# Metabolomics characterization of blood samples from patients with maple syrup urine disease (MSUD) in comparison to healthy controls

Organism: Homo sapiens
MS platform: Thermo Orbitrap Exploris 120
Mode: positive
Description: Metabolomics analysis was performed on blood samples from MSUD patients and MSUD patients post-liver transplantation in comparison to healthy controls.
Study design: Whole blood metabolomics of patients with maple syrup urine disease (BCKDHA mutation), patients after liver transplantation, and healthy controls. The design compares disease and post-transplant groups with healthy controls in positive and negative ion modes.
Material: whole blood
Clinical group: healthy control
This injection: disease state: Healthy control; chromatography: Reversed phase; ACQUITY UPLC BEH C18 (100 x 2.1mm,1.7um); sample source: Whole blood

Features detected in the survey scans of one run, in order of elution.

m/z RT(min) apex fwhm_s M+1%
299.2580 2.03 3.0e5 4 -
408.2743 2.03 2.9e5 8 -
281.2475 2.03 2.2e5 7 -
200.9724 2.03 1.8e5 10 -
130.5334 2.04 1.0e6 16 -
407.2194 2.04 6.6e5 8 27
540.4990 2.04 6.1e5 2 36
381.2037 2.04 4.2e5 7 -
382.2716 2.04 3.7e5 4 -
415.3252 2.04 1.8e5 7 -
156.9906 2.04 1.7e5 7 -
111.5221 2.04 5.2e5 11 -
113.0169 2.04 3.5e5 7 -
290.6096 2.04 2.7e5 3 -
163.9905 2.04 2.4e5 8 -
363.1932 2.04 2.2e5 5 -
417.2609 2.04 2.0e5 12 -
399.7639 2.04 1.8e5 7 -
91.5047 2.04 1.6e5 6 -
356.3159 2.05 1.2e6 4 24
344.2795 2.05 1.0e6 4 22
99.0139 2.05 7.1e5 4 -
180.9898 2.05 3.9e5 12 -
431.2194 2.05 3.0e5 8 -
167.9985 2.05 2.6e5 18 -
112.5198 2.05 2.4e5 6 -
299.6331 2.05 1.2e6 3 31
372.3108 2.05 1.1e6 8 24
97.5145 2.05 5.7e5 16 -
403.1882 2.05 5.0e5 8 -
94.0452 2.05 3.5e5 13 -
512.3347 2.05 3.4e5 4 33
274.6253 2.05 3.4e5 3 -
438.3214 2.05 3.3e5 9 -
407.2020 2.05 2.5e5 4 -
418.7479 2.05 2.1e5 3 -
399.1931 2.05 1.8e5 5 -
138.9954 2.05 1.7e5 10 -
370.3316 2.06 1.1e6 4 23
524.2750 2.06 8.2e5 4 -
370.3549 2.06 7.0e5 10 -
159.9692 2.06 6.8e5 11 -
205.0171 2.06 5.7e5 9 -
452.2773 2.06 5.0e5 4 34
209.1536 2.06 4.9e5 7 -
132.5313 2.06 4.1e5 9 -
567.3255 2.06 3.8e5 4 -
429.2038 2.06 3.5e5 7 -
516.3064 2.06 3.4e5 4 36
207.0175 2.06 3.4e5 9 -
90.0085 2.06 2.9e5 5 -
364.2846 2.06 2.5e5 4 -
152.9949 2.06 2.4e5 17 -
362.2690 2.06 2.2e5 5 -
299.1229 2.06 2.2e5 3 -
442.2589 2.06 1.3e6 4 32
582.2959 2.06 1.1e6 4 32
410.2901 2.06 7.0e5 10 -
414.2273 2.06 4.9e5 4 33
532.2804 2.06 3.5e5 4 41
590.5987 2.06 3.1e5 2 44
556.2123 2.06 2.6e5 4 -
540.2490 2.06 5.4e5 4 41
436.3057 2.06 3.4e5 9 32
77.9988 2.06 3.1e5 14 -
68.9935 2.06 2.1e5 11 -
111.5191 2.06 1.6e5 8 -
525.2784 2.07 2.5e5 4 -
382.2588 2.07 2.4e5 13 -
141.9834 2.07 2.3e5 10 -
255.2319 2.07 2.0e5 6 -
566.3220 2.07 1.1e6 4 -
528.3088 2.07 1.0e6 5 30
139.9880 2.07 6.0e5 11 -
435.1569 2.07 5.5e5 4 -
342.3002 2.07 3.5e5 6 34
131.5336 2.08 1.1e6 9 -
382.3316 2.08 3.3e5 5 -
288.6329 2.08 2.6e5 4 -
646.4739 2.08 1.7e5 3 -
570.3558 2.08 4.0e5 6 40
547.2995 2.08 3.9e5 2 60
266.6097 2.08 3.1e5 4 -
286.6354 2.08 1.6e5 4 -
514.3950 2.09 3.0e5 4 -
235.1692 2.09 2.9e5 4 -
602.4478 2.09 2.1e5 3 -
219.1955 2.09 2.1e5 4 -
267.1720 2.09 9.7e5 4 15
396.3472 2.09 3.3e5 4 30
470.3689 2.09 3.1e5 4 -
312.2298 2.09 2.9e5 4 -
303.2318 2.09 2.5e5 6 34
538.2760 2.09 2.4e5 4 -
327.2530 2.09 2.3e5 4 -
426.3427 2.09 2.3e5 4 -
574.2594 2.09 2.3e5 4 -
381.1099 2.09 2.2e5 4 -
365.1359 2.09 2.2e5 4 -
291.2319 2.09 2.0e5 11 -
382.3163 2.10 2.2e5 4 -
226.0121 2.10 2.1e5 13 -
640.5877 2.10 1.6e5 1 -
248.6820 2.11 2.7e5 5 -
322.2952 2.11 1.6e5 4 -
306.2639 2.11 1.2e6 4 15
334.2952 2.11 3.1e5 3 -
433.2347 2.11 2.3e5 5 40
388.2115 2.11 2.0e5 4 -
366.3002 2.11 1.7e5 7 -
365.2088 2.11 9.7e5 7 21
396.3108 2.11 4.7e5 4 -
140.9958 2.11 2.5e5 10 -
537.3796 2.11 2.3e5 4 59
186.9810 2.12 9.6e5 12 -
373.2349 2.12 4.1e5 4 -
515.3665 2.12 3.6e5 3 45
440.3371 2.12 2.6e5 11 -
340.2847 2.12 1.7e5 4 -
481.8050 2.12 1.6e5 3 -
493.3533 2.13 6.6e5 3 45
368.2795 2.13 2.5e5 4 -
449.3271 2.13 8.5e5 3 48
471.3402 2.13 7.1e5 4 48
421.2327 2.13 6.6e5 4 27
437.2065 2.13 5.4e5 3 19
504.3079 2.13 3.7e5 5 -
618.6299 2.13 2.4e5 2 37
836.5957 2.13 2.3e5 4 42
796.5259 2.13 2.2e5 11 -
584.3118 2.13 2.0e5 4 -
473.8180 2.13 1.9e5 4 41
546.3558 2.14 1.6e6 5 32
427.3139 2.14 5.6e5 3 42
389.2088 2.14 4.4e5 5 -
282.2791 2.14 3.2e5 5 -
459.7917 2.14 1.7e5 2 56
437.7786 2.14 1.7e5 2 -
279.1591 2.14 3.5e5 4 26
429.7915 2.14 2.6e5 3 48
179.1430 2.15 3.5e5 4 -
451.8048 2.15 2.4e5 3 37
748.5424 2.15 5.4e5 3 42
394.2039 2.15 2.1e5 5 -
704.5159 2.15 8.5e5 3 36
792.5686 2.15 3.5e5 3 42
681.4190 2.15 2.3e5 3 -
725.4451 2.15 1.9e5 3 34
508.3400 2.15 1.7e5 5 -
660.4898 2.16 1.2e6 3 34
321.1665 2.16 3.0e5 4 -
616.4634 2.16 1.6e6 3 33
104.1072 2.16 5.7e5 95 -
621.4189 2.16 1.7e5 4 37
297.2424 2.17 5.7e5 5 19
549.3403 2.17 3.1e5 3 33
593.3665 2.17 2.9e5 4 -
637.3928 2.17 2.8e5 3 -
489.3399 2.17 2.6e5 3 -
512.4160 2.17 2.6e5 4 34
533.3665 2.17 2.5e5 4 26
577.3929 2.17 1.9e5 4 40
820.5261 2.17 1.8e5 11 -
505.3135 2.18 2.6e5 5 -
461.2875 2.18 1.7e5 4 -
440.3583 2.19 1.6e6 4 23
336.3108 2.19 3.9e5 4 16
401.2873 2.19 3.8e5 4 20
291.2530 2.19 2.2e5 4 -
313.2348 2.19 2.0e5 4 -
396.3320 2.19 8.6e5 4 21
424.3633 2.19 3.4e5 4 24
468.3895 2.19 3.3e5 4 29
352.3057 2.19 2.7e5 4 -
308.2795 2.19 2.4e5 4 -
380.3370 2.19 2.3e5 4 22
448.2905 2.20 3.2e5 10 27
572.3716 2.20 3.2e5 5 33
522.3735 2.20 2.6e5 3 59
441.1886 2.20 2.4e5 5 23
544.3876 2.20 2.3e5 3 48
668.4142 2.20 2.0e5 5 -
774.5653 2.20 2.0e5 41 -
566.4004 2.20 1.6e5 2 52
500.3610 2.21 3.5e5 4 63
478.3479 2.22 4.8e5 3 62
530.3245 2.22 4.2e5 11 36
666.3983 2.22 1.9e5 6 -
596.3562 2.22 1.7e5 6 -
610.3717 2.23 6.5e5 5 29
456.3349 2.23 5.3e5 4 50
554.3932 2.23 4.0e5 10 29
434.3217 2.23 3.4e5 3 44
762.5579 2.23 2.5e5 3 -
530.3478 2.23 1.8e5 3 46
436.7996 2.23 1.7e5 3 -
546.4000 2.24 1.8e5 4 46
590.4269 2.24 1.7e5 4 -
718.5314 2.25 3.7e5 4 39
502.3740 2.25 2.5e5 4 30
550.6291 2.25 1.8e5 4 50
695.4343 2.25 1.8e5 2 -
651.4083 2.25 1.6e5 4 44
637.3057 2.25 1.5e6 3 36
586.4527 2.25 9.6e5 4 29
630.4790 2.25 8.0e5 4 34
674.5052 2.25 5.7e5 4 35
659.2878 2.25 5.7e5 3 44
675.2615 2.25 3.5e5 3 32
695.3589 2.25 3.0e5 3 38
404.3161 2.25 2.1e5 4 29
72.7040 2.25 1.9e5 3 -
607.3823 2.25 1.8e5 3 -
75.8186 2.25 1.7e5 3 -
563.3564 2.25 1.7e5 3 -
463.1305 2.25 1.6e5 4 31
378.3214 2.26 6.5e5 4 20
458.3479 2.26 2.3e5 4 25
406.3527 2.26 2.3e5 4 -
710.3952 2.26 1.8e5 3 39
542.4266 2.26 9.6e5 4 31
498.4000 2.27 9.1e5 4 26
83.0605 2.27 8.4e5 1 -
99.0555 2.27 8.1e5 1 -
87.0917 2.27 2.0e5 1 -
111.0919 2.27 1.9e5 1 -
576.3322 2.28 7.9e5 4 43
548.3008 2.28 2.9e5 3 35
580.3614 2.28 6.1e5 8 30
454.3739 2.28 5.7e5 4 27
366.3213 2.28 2.3e5 4 -
398.2326 2.28 2.3e5 3 -
569.2302 2.28 2.1e5 4 45
531.2741 2.28 1.7e5 4 36
410.3476 2.29 3.6e5 4 24
459.3293 2.29 1.7e5 5 -
573.4089 2.29 1.7e5 4 -
544.3377 2.30 1.1e6 15 -
336.3261 2.30 6.7e5 4 27
507.3691 2.30 3.8e5 4 55
529.3823 2.30 3.4e5 4 -
485.8574 2.30 2.3e5 5 45
441.8311 2.30 1.7e5 5 -
616.3589 2.31 4.2e5 12 -
551.3951 2.31 2.4e5 4 -
485.3559 2.32 4.7e5 5 -
624.4422 2.32 2.0e5 7 80
646.4558 2.32 2.0e5 5 -
529.8839 2.32 2.0e5 4 -
618.2470 2.32 1.8e5 14 -
463.3429 2.33 5.7e5 4 52
523.2997 2.33 4.0e5 5 53
437.3026 2.33 2.1e5 5 -
131.1625 2.33 1.6e5 89 -
342.2778 2.33 1.6e5 20 -
154.9903 2.33 1.2e6 5 -
352.3210 2.33 1.1e6 5 27
645.4982 2.33 5.5e5 5 25
732.5478 2.33 5.1e5 6 49
415.3207 2.33 4.4e5 4 29
316.6596 2.33 3.6e5 5 40
441.3295 2.33 3.5e5 4 -
374.3030 2.33 3.4e5 6 31
602.4296 2.33 2.8e5 6 65
520.3280 2.33 2.8e5 16 -
632.3330 2.33 2.8e5 7 44
652.4179 2.33 2.4e5 8 45
443.8072 2.33 2.1e5 4 -
820.5998 2.33 2.0e5 4 49
536.2931 2.33 2.0e5 13 43
118.5278 2.33 1.9e5 3 -
143.9589 2.33 1.6e5 5 -
454.2930 2.34 1.4e6 24 27
89.5069 2.34 1.3e6 4 -
296.1464 2.34 9.6e5 5 29
636.3877 2.34 9.5e5 7 36
186.9810 2.34 9.1e5 6 7
688.5209 2.34 8.8e5 6 -
141.9587 2.34 8.3e5 5 -
110.5219 2.34 5.5e5 5 -
560.3116 2.34 5.3e5 8 32
621.3974 2.34 5.2e5 5 -
480.3449 2.34 4.9e5 13 25
558.4032 2.34 4.4e5 7 69
139.9880 2.34 4.2e5 6 -
620.3927 2.34 4.1e5 9 -
113.9639 2.34 3.7e5 5 -
130.5334 2.34 3.6e5 5 -
776.5735 2.34 3.4e5 5 47
450.3216 2.34 3.3e5 7 -
159.9692 2.34 3.3e5 5 -
390.2770 2.34 3.1e5 4 26
584.4734 2.34 2.6e5 5 -
205.0171 2.34 2.6e5 4 -
596.2650 2.34 2.4e5 5 -
628.4998 2.34 2.1e5 5 -
453.2765 2.34 2.0e5 4 -
658.3697 2.34 1.9e5 9 40
596.3824 2.34 1.8e5 7 -
180.9898 2.34 1.8e5 5 -
141.9834 2.34 1.8e5 6 -
343.7874 2.34 1.8e5 24 -
709.4502 2.34 1.8e5 5 -
90.5070 2.34 1.7e5 5 -
646.9572 2.34 1.6e5 5 -
557.4456 2.34 1.1e6 6 -
112.0182 2.34 9.3e5 5 -
131.5336 2.34 5.0e5 5 -
533.3454 2.34 4.6e5 5 -
397.3788 2.34 4.3e5 7 -
109.0226 2.34 4.3e5 4 -
561.3973 2.34 3.9e5 5 34
99.5124 2.34 2.5e5 5 -
288.6409 2.34 2.2e5 4 39
514.4219 2.34 2.2e5 6 -
226.0121 2.34 2.0e5 6 -
110.5205 2.34 1.7e5 3 -
580.4169 2.34 3.8e5 5 61
662.4033 2.34 1.7e5 10 -
130.5218 2.34 1.6e5 4 -
536.8915 2.35 3.0e5 5 -
689.5244 2.36 3.8e5 6 -
644.4948 2.36 1.5e6 5 -
665.4240 2.36 3.0e5 5 -
443.2197 2.36 1.9e5 4 -
384.3472 2.37 4.0e5 5 22
605.4239 2.37 2.8e5 5 -
538.8674 2.37 1.6e5 6 -
577.3715 2.37 4.2e5 5 -
667.4382 2.37 2.9e5 8 -
558.4481 2.37 2.3e5 5 -
115.1232 2.37 2.2e5 94 -
516.8541 2.37 1.7e5 5 -
513.4194 2.38 1.3e6 6 -
517.3713 2.38 5.5e5 6 31
540.4472 2.38 4.4e5 6 33
489.3192 2.38 3.9e5 5 -
130.1592 2.38 1.7e6 45 -
536.3900 2.38 4.8e5 7 23
429.3187 2.39 1.5e6 5 27
408.3684 2.39 1.4e6 6 23
452.3947 2.39 1.2e6 6 22
473.3450 2.39 1.0e6 6 23
496.4204 2.39 8.1e5 6 30
364.3421 2.39 7.5e5 6 23
666.4348 2.39 7.4e5 9 -
492.3637 2.39 6.9e5 6 52
514.3770 2.39 6.0e5 6 54
341.2662 2.39 4.0e5 5 20
343.2857 2.39 3.9e5 28 -
398.3629 2.39 3.6e5 5 26
445.2927 2.39 3.1e5 5 23
110.5219 2.39 2.7e5 1 -
407.3366 2.39 2.0e5 3 -
548.3720 2.39 1.8e5 11 -
494.8420 2.39 1.8e5 7 57
357.2402 2.39 1.6e5 5 -
480.3087 2.39 1.2e6 22 -
385.2925 2.39 1.0e6 5 23
363.3105 2.39 5.8e5 5 28
336.3109 2.39 5.5e5 5 21
247.1666 2.39 4.9e5 35 -
448.3375 2.39 4.1e5 5 16
319.2843 2.39 2.5e5 6 -
401.2663 2.39 2.3e5 6 -
772.5492 2.39 1.9e5 25 42
610.1844 2.39 1.9e5 16 -
450.8153 2.39 1.7e5 6 -
472.8282 2.40 1.9e5 6 51
470.3505 2.40 6.7e5 6 55
646.4085 2.41 3.2e5 9 -
688.4167 2.41 2.9e5 9 -
586.3093 2.41 2.7e5 18 -
790.5897 2.41 3.2e5 6 44
448.8393 2.41 2.6e5 5 -
88.1123 2.42 1.7e6 25 -
559.1312 2.42 1.6e5 4 -
101.0712 2.42 1.7e6 26 -
554.1762 2.42 8.1e5 4 -
582.2074 2.42 3.0e5 3 44
556.1725 2.42 2.2e5 4 38
747.5667 2.42 2.2e5 6 -
834.6174 2.42 1.7e5 6 51
478.4103 2.42 1.6e5 3 -
450.3791 2.43 3.6e5 4 -
371.1012 2.43 2.2e5 4 -
409.2013 2.43 1.8e5 5 -
746.5632 2.43 5.9e5 6 -
679.4388 2.43 2.2e5 6 -
648.4246 2.43 2.0e5 9 -
636.4240 2.44 1.5e6 8 37
658.5105 2.44 1.4e6 6 43
377.2291 2.44 1.1e6 4 16
702.5368 2.44 9.3e5 5 38
481.3120 2.44 3.2e5 19 -
555.1761 2.44 3.1e5 4 -
476.2750 2.44 2.6e5 19 22
635.4133 2.44 1.7e5 6 -
678.4345 2.44 3.0e5 7 -
663.4661 2.44 1.6e5 6 -
